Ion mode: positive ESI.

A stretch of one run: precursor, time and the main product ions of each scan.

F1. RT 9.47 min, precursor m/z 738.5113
TALL (over 30%): 99.079,101.094,117.089,175.134,682.129,682.464,683.130
MEDIUM (10 to 30%): 115.072,137.104,157.122,166.131,186.125,233.176,409.270,446.282,735.479,735.824,736.165

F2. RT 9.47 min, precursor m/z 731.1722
TALL (over 30%): 731.163
MEDIUM (10 to 30%): 99.079,108.086,117.089,175.131,729.512
SHORT (up to 10%): 101.095,115.072,137.104,159.141,233.178,234.179,273.187,291.216,447.294,505.333,593.392,728.501

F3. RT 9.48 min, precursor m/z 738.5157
TALL (over 30%): 81.029,87.042,99.079,108.085,117.088,157.116,159.139,175.132,233.176,291.862,417.267,453.292,682.129,682.463,682.796,735.496,735.832,736.164

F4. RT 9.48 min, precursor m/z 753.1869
TALL (over 30%): 87.040,99.079,101.093,117.088,157.119,175.132,186.122,233.175,287.186,505.334,525.345,696.804,697.138,697.472,697.810,750.497,750.829,751.176

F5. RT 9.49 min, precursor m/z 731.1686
TALL (over 30%): 731.164
MEDIUM (10 to 30%): 117.089,729.508
SHORT (up to 10%): 87.042,89.058,99.079,108.084,115.075,137.107,157.120,166.127,175.135,215.148,233.173,234.178,447.295,729.167,729.235

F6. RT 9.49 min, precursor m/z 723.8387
TALL (over 30%): 81.028,87.041,99.079,108.085,115.074,117.089,157.119,166.127,175.132,233.174,389.252,395.253,667.450,720.813,721.164,721.481
MEDIUM (10 to 30%): 467.304,489.316

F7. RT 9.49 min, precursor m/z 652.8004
TALL (over 30%): 108.084,137.106,175.132,186.123,233.175,389.249,563.373,648.765,649.111,649.443
MEDIUM (10 to 30%): 99.080,101.092,115.075,117.087,166.125,195.146,390.253,505.330

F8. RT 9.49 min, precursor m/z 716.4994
TALL (over 30%): 87.042,99.079,108.084,115.073,117.090,137.106,166.129,175.136,188.139,243.161,244.166,291.217,389.253,505.334,563.383,696.810,712.470,713.147

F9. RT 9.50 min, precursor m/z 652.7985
TALL (over 30%): 87.040,99.078,108.084,115.073,117.089,137.106,166.128,175.129,186.122,215.146,273.187,447.289,649.106,649.441
MEDIUM (10 to 30%): 81.029,206.136,233.178,649.767

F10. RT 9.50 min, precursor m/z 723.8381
TALL (over 30%): 99.080,115.072,117.089,157.120,161.124,175.132,195.151,233.173,243.159,395.251,563.377,667.119,667.448,667.788,720.498,720.813,721.142,721.484

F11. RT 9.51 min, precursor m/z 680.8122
TALL (over 30%): 99.078,108.084,117.089,137.105,166.128,175.132,215.147,233.174,273.186,447.296,621.418,677.449,677.796,680.807
MEDIUM (10 to 30%): 81.028,115.073,157.121,563.369

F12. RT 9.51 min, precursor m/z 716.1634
TALL (over 30%): 99.078,101.056,108.085,115.072,117.091,157.119,166.128,175.133,215.153,233.175,291.216,712.486,712.821,713.009,713.493,713.545,714.487
MEDIUM (10 to 30%): 188.142

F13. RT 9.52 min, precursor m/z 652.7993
TALL (over 30%): 87.042,99.078,108.085,115.073,117.090,137.105,166.125,175.132,186.124,195.147,215.150,233.175,244.162,273.187,505.331,649.111
MEDIUM (10 to 30%): 195.805,447.294

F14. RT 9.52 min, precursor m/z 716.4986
TALL (over 30%): 716.489
MEDIUM (10 to 30%): 108.084,117.090,157.120,175.135,233.175
SHORT (up to 10%): 87.042,99.078,103.072,115.073,137.106,157.100,166.127,206.140,215.144,359.241,380.244,714.507

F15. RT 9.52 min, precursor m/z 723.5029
TALL (over 30%): 117.088,233.177,267.176,460.298,667.453,667.789,668.118,720.816,721.147,721.482
MEDIUM (10 to 30%): 108.086,115.073,175.131,371.239,453.296,495.324,668.456,721.831

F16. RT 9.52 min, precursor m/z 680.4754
TALL (over 30%): 99.080,108.084,117.091,137.104,175.132,186.125,215.147,233.172,273.185,305.876,389.247,402.260,447.290,503.326,563.375,621.419,665.443,677.456

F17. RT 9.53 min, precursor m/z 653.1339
TALL (over 30%): 81.029,87.041,99.078,108.084,117.089,137.106,157.121,166.128,175.133,186.123,195.146,195.803,215.148,233.174,244.166,273.188,447.294
MEDIUM (10 to 30%): 101.094

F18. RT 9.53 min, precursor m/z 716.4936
TALL (over 30%): 716.488
SHORT (up to 10%): 87.041,99.077,108.083,115.074,117.090,137.105,157.121,161.118,166.129,175.133,195.147,204.162,215.149,233.174,273.185,505.337,713.153

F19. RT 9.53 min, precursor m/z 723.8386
TALL (over 30%): 99.078,115.073,117.090,175.132,667.457,667.789,668.126,720.809,721.150,721.483
MEDIUM (10 to 30%): 157.125,243.156,419.262,438.283,453.796,460.301,667.114,668.449

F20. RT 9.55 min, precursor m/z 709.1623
TALL (over 30%): 99.077,115.073,117.089,157.121,175.133,186.126,233.174,706.136,706.470,706.810
MEDIUM (10 to 30%): 108.084,137.105,161.116,215.142,247.827,438.286,482.312,707.144

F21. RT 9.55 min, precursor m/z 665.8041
TALL (over 30%): 87.041,99.079,108.085,115.073,117.088,137.105,157.124,166.128,175.133,186.122,215.145,233.174,267.179,447.294,505.342,663.119
MEDIUM (10 to 30%): 563.386,663.455

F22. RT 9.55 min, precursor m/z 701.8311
TALL (over 30%): 87.040,99.077,101.077,108.083,117.089,137.105,159.118,166.127,175.131,195.150,679.463,682.790,698.141
MEDIUM (10 to 30%): 195.802,210.811,376.267,683.145,699.478

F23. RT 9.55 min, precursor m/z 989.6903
TALL (over 30%): 989.689
SHORT (up to 10%): 117.089,157.121,175.131,215.149,233.173,255.192,320.237,505.334,621.422,679.475,796.544,853.602,911.634,986.222,986.704,987.214,987.717

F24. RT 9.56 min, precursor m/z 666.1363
TALL (over 30%): 99.079,108.085,115.073,117.089,137.105,157.121,166.125,175.131,186.123,195.147,215.149,233.176,244.167,273.188,291.218,505.335,621.419
MEDIUM (10 to 30%): 663.117

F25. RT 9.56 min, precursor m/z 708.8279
TALL (over 30%): 99.079,101.094,117.089,175.135,186.124,233.176,302.205,460.299,496.332,518.343,679.453,706.141,706.801,707.140
MEDIUM (10 to 30%): 267.176,351.220,447.290,505.334

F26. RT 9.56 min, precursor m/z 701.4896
TALL (over 30%): 81.030,87.043,99.079,117.090,137.106,157.119,166.127,175.133,186.124,215.143,215.159,233.173,445.283,505.338,682.465,697.477,697.805
MEDIUM (10 to 30%): 291.215

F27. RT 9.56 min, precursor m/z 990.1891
TALL (over 30%): 990.190
SHORT (up to 10%): 117.089,233.173,291.211,322.255,447.299,561.361,563.385,621.431,795.542,910.623,911.613,983.324,985.350,987.209,987.710,988.211,988.682

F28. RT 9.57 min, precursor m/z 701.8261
TALL (over 30%): 99.079,101.094,108.084,115.075,117.089,157.122,166.127,175.133,195.148,233.175,244.162,447.288,698.476
MEDIUM (10 to 30%): 87.041,103.073,206.140,273.183,682.128

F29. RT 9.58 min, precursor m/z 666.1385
TALL (over 30%): 99.079,108.085,117.089,137.107,175.132,186.122,215.147,233.173,247.831,267.176,273.188,389.258,447.294,496.329,505.339,621.419,663.117,666.138

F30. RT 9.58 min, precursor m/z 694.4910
TALL (over 30%): 99.076,101.095,108.083,117.090,157.124,175.134,233.172,489.307,691.458,691.793,692.128,692.470
MEDIUM (10 to 30%): 137.104,244.166,438.286,445.277,505.336,692.966

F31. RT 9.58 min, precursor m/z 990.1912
TALL (over 30%): 990.192
SHORT (up to 10%): 101.095,117.090,175.131,233.174,244.168,505.343,621.425,679.453,795.528,853.586,911.628,969.684,986.707,987.211,987.707,988.217,988.685

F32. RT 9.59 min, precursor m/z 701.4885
TALL (over 30%): 99.079,101.094,108.084,117.090,137.103,157.121,166.126,175.132,186.123,195.147,215.149,233.175,682.472
MEDIUM (10 to 30%): 159.135,389.252,447.302,505.332,697.807

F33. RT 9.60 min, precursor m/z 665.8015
TALL (over 30%): 99.080,101.095,108.084,117.090,137.106,175.133,186.126,195.149,215.148,233.173,247.831,267.176,389.252,447.294,505.333,563.378,621.419,665.807

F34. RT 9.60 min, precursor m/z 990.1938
TALL (over 30%): 990.193
SHORT (up to 10%): 99.077,117.089,389.264,505.344,563.367,564.376,621.425,679.448,737.495,795.542,854.585,910.140,969.659,987.213,987.722,988.184,988.223

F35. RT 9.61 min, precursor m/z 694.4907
TALL (over 30%): 87.041,99.079,108.086,117.088,175.131,233.176,244.162,389.255,402.261,409.268,438.281,460.301,691.458,691.801,692.120,692.462,692.801,692.954

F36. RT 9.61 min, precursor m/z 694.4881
TALL (over 30%): 99.078,115.075,117.089,157.122,175.131,186.123,233.173,691.460,691.800,692.129,692.460
MEDIUM (10 to 30%): 227.809,247.830,248.162,267.175,409.265,438.285,447.292

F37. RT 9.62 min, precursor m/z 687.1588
TALL (over 30%): 81.027,99.078,101.094,108.085,115.073,117.087,157.119,175.129,215.148,233.177,291.214,447.290,667.456,667.793,683.128,683.472,683.801,685.464

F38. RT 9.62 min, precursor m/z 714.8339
TALL (over 30%): 108.084,115.073,117.089,157.124,186.123,233.178,447.292,621.423,711.143,711.479,711.814,712.148,712.508,714.832
MEDIUM (10 to 30%): 243.156,244.161,371.239,389.258

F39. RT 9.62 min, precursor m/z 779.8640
TALL (over 30%): 779.861
SHORT (up to 10%): 99.079,101.095,108.085,117.090,175.134,233.173,447.294,725.823,726.145,726.487,730.838,731.840,775.849,776.521,776.543,777.864,778.203

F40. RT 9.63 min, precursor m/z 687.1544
TALL (over 30%): 99.080,101.077,101.095,115.073,117.089,137.104,175.129,195.807,215.148,224.171,233.174,621.414,667.454,667.796,668.117,683.137,683.477,685.447

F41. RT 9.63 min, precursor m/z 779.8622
TALL (over 30%): 779.864
SHORT (up to 10%): 101.096,117.090,175.133,195.148,233.176,244.166,313.226,391.229,447.287,620.878,716.142,776.177,776.540,777.528,777.590,777.867,778.205

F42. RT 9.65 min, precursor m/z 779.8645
TALL (over 30%): 779.861
MEDIUM (10 to 30%): 778.208
SHORT (up to 10%): 99.078,115.073,117.089,133.084,157.124,175.132,233.178,380.251,716.423,721.482,725.810,731.168,776.182,776.546,777.552,777.862

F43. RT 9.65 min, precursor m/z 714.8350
TALL (over 30%): 108.084,115.073,117.089,166.127,175.134,195.148,286.859,359.241,389.258,447.295,621.426,679.453,709.495,711.141,711.479,711.821,712.149,714.842

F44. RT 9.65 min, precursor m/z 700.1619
TALL (over 30%): 99.078,108.083,115.072,117.090,166.126,175.132,273.190,696.807,697.481,700.158
MEDIUM (10 to 30%): 81.029,195.148,206.140,313.205,389.258,447.296,679.456,698.001

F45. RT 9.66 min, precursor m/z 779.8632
TALL (over 30%): 779.861
MEDIUM (10 to 30%): 778.216
SHORT (up to 10%): 99.079,115.073,117.088,137.106,175.130,204.153,233.176,244.163,273.191,503.326,612.913,720.807,725.819,777.533,777.560,777.880

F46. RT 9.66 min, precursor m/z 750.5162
TALL (over 30%): 750.510
MEDIUM (10 to 30%): 175.133,748.859
SHORT (up to 10%): 87.041,108.085,117.089,219.159,233.171,325.229,389.255,701.482,701.809,746.513,746.846,747.224,747.521,748.028,748.527

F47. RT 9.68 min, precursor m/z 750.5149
TALL (over 30%): 750.511
MEDIUM (10 to 30%): 115.074,175.134
SHORT (up to 10%): 117.089,157.125,185.115,233.173,369.243,679.460,701.470,708.195,731.157,735.472,746.168,746.844,747.530,748.521,748.867

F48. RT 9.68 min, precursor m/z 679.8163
TALL (over 30%): 99.077,108.085,117.089,175.132,233.170,380.244,676.784,677.121,677.452
MEDIUM (10 to 30%): 87.041,115.072,227.806,234.176,244.163,247.825,286.857,379.234,563.382

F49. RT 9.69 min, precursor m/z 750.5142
TALL (over 30%): 750.511
MEDIUM (10 to 30%): 748.524
SHORT (up to 10%): 87.043,108.084,117.090,137.101,157.122,175.132,233.177,253.854,387.227,679.461,695.468,701.472,737.499,746.843,747.498,748.853

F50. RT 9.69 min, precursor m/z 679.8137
TALL (over 30%): 99.078,115.074,117.089,233.174,267.175,676.784,677.120,677.450,677.792
MEDIUM (10 to 30%): 108.085,157.121,166.127,175.131,186.124,228.818,408.259,437.781,582.395

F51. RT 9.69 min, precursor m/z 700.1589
TALL (over 30%): 87.040,99.078,101.093,108.085,115.071,117.090,157.120,166.129,175.134,186.123,233.173,273.190,447.295,621.413,697.492,697.993,698.492,700.158

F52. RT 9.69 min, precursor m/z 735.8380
TALL (over 30%): 735.832
MEDIUM (10 to 30%): 117.089,175.132,233.174,731.827,732.172,733.510,733.853
SHORT (up to 10%): 99.079,260.187,389.247,505.342,621.400,716.481,732.500,732.828,733.557,734.027

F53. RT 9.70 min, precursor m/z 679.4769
TALL (over 30%): 117.089,137.105,157.122,175.130,186.124,215.145,233.176,244.165,247.829,380.250,438.286,467.306,496.326,676.783,677.120,677.451
MEDIUM (10 to 30%): 99.079,101.093

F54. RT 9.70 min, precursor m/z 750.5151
TALL (over 30%): 750.510
SHORT (up to 10%): 81.028,99.080,115.071,117.089,147.104,166.128,175.128,233.170,255.160,447.291,449.269,701.478,737.497,747.165,747.528,748.514,748.862

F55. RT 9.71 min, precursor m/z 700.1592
TALL (over 30%): 99.079,115.073,117.090,137.105,175.133,195.151,215.144,233.172,244.166,273.187,447.295,563.369,665.447,696.808,697.495,698.003,698.505,700.156

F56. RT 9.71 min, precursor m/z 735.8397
TALL (over 30%): 735.836
MEDIUM (10 to 30%): 99.078
SHORT (up to 10%): 81.028,81.067,115.075,117.089,175.132,197.112,233.175,273.188,371.243,621.424,716.144,731.831,732.507,732.532,733.542,734.168

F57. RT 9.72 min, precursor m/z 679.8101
TALL (over 30%): 99.078,108.083,115.074,117.089,157.121,175.133,215.146,233.174,247.829,409.268,437.280,438.287,467.304,495.323,676.786,677.124,677.458,677.790

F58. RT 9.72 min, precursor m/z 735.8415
TALL (over 30%): 735.834
MEDIUM (10 to 30%): 108.085
SHORT (up to 10%): 115.072,117.089,137.107,157.121,175.133,233.177,387.218,505.341,679.458,716.486,732.171,732.507,732.826,733.530,734.000,734.182

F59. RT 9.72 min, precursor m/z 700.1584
TALL (over 30%): 99.079,108.085,117.090,175.133,389.249,506.340,549.356,563.377,621.421,679.463,696.468,696.802,697.482,698.001,698.501
MEDIUM (10 to 30%): 115.073,438.278,696.978

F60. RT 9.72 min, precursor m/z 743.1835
TALL (over 30%): 99.077,504.332,686.801,687.136,687.809,740.160,740.497,740.789,740.831,741.496
MEDIUM (10 to 30%): 101.095,115.074,175.130,233.180,482.314,686.450,687.458,739.507
